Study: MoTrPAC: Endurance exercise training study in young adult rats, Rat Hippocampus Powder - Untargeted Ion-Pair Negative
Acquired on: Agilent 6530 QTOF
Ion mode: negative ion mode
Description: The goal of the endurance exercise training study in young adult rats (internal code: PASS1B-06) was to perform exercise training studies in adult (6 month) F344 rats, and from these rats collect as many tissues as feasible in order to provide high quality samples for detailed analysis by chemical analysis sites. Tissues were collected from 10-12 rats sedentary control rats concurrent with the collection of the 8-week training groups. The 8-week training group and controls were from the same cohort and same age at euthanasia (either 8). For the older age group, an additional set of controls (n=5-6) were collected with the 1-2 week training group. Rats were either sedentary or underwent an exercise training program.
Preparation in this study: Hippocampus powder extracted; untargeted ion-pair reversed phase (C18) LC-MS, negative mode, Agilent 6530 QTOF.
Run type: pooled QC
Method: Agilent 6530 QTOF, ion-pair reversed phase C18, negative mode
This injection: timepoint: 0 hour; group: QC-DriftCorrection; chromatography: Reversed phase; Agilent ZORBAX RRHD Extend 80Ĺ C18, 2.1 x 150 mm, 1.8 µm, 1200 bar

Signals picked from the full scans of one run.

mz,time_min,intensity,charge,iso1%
1036.021,14.35,1.9e3,-,-
1046.024,14.35,1.7e3,-,-
974.016,14.35,1.7e3,-,-
1121.018,14.35,1.6e3,-,-
1113.002,14.35,1.6e3,-,-
1099.008,14.35,1.6e3,-,-
1000.013,14.35,1.5e3,-,-
527.324,14.35,1.5e3,-,-
432.118,14.37,4.5e3,-,-
585.277,14.37,4.5e3,-,-
1063.115,14.37,3.4e3,1,39
764.498,14.37,3.3e3,-,-
673.402,14.37,3.1e3,-,-
328.135,14.37,3.1e3,-,-
563.294,14.37,3.0e3,-,-
514.119,14.37,2.7e3,-,-
1080.027,14.37,2.2e3,-,-
1108.025,14.37,2.1e3,-,-
1151.016,14.37,2.1e3,1,83
1118.027,14.37,2.0e3,-,-
1124.029,14.37,2.0e3,-,-
1150.035,14.37,1.9e3,-,-
1056.028,14.37,1.8e3,-,-
1147.008,14.37,1.8e3,-,-
1178.030,14.37,1.8e3,-,-
1095.018,14.37,1.8e3,-,-
1060.024,14.37,1.8e3,-,-
132.919,14.37,1.5e3,-,-
1068.999,14.37,1.5e3,-,-
692.442,14.37,1.4e3,-,-
996.006,14.37,1.4e3,-,-
776.989,14.37,1.4e3,-,-
328.189,14.37,1.2e3,-,-
954.997,14.37,1.2e3,-,-
429.140,14.39,5.0e3,-,-
1062.999,14.39,2.0e3,-,-
556.269,14.39,1.8e3,-,-
1169.016,14.39,1.8e3,-,-
1052.006,14.39,1.8e3,-,-
1011.001,14.39,1.3e3,3,196
958.375,14.39,1.3e3,-,-
1077.003,14.40,2.2e3,1,92
1124.012,14.40,2.2e3,1,85
1180.038,14.40,2.1e3,-,-
1100.015,14.40,1.8e3,-,-
1120.999,14.40,1.7e3,-,-
1002.001,14.40,1.6e3,1,83
1122.999,14.40,1.6e3,-,-
749.500,14.40,1.5e3,-,-
141.012,14.40,1.4e3,-,-
956.003,14.40,1.4e3,-,-
309.145,14.40,1.4e3,-,-
913.997,14.40,1.3e3,-,-
484.265,14.42,4.3e3,1,35
840.199,14.42,2.9e3,-,-
670.249,14.42,2.8e3,-,-
755.225,14.42,2.5e3,-,-
1198.028,14.42,2.3e3,-,-
1144.033,14.42,2.0e3,-,-
1130.034,14.42,2.0e3,-,-
1084.026,14.42,1.9e3,-,-
440.146,14.42,1.9e3,-,-
1076.012,14.42,1.9e3,-,-
1116.026,14.42,1.8e3,1,88
1010.152,14.42,1.8e3,-,-
1034.011,14.42,1.8e3,-,-
1122.020,14.42,1.8e3,-,-
1095.119,14.42,1.7e3,-,-
990.009,14.42,1.6e3,-,-
1143.020,14.42,1.6e3,-,-
1171.007,14.42,1.6e3,-,-
997.003,14.42,1.5e3,-,-
1018.016,14.42,1.5e3,-,-
1033.009,14.42,1.4e3,-,-
999.010,14.42,1.4e3,-,-
944.002,14.42,1.3e3,-,-
946.004,14.42,1.3e3,-,-
934.001,14.42,1.2e3,-,-
986.007,14.42,1.2e3,-,-
467.096,14.44,5.5e3,-,-
552.071,14.44,5.3e3,-,-
637.046,14.44,4.7e3,-,-
379.146,14.44,3.9e3,-,-
722.022,14.44,3.8e3,1,28
468.273,14.44,3.2e3,-,-
496.303,14.44,2.5e3,-,-
1164.028,14.44,2.2e3,-,-
1158.018,14.44,2.0e3,-,-
1061.996,14.44,2.0e3,-,-
1016.013,14.44,1.9e3,-,-
1172.025,14.44,1.9e3,-,-
1014.015,14.44,1.7e3,-,-
1022.007,14.44,1.7e3,-,-
1114.993,14.44,1.7e3,-,-
1026.017,14.44,1.6e3,-,-
1068.021,14.44,1.5e3,-,-
1109.025,14.44,1.4e3,-,-
966.004,14.44,1.4e3,1,80
930.001,14.44,1.3e3,-,-
938.002,14.44,1.3e3,-,-
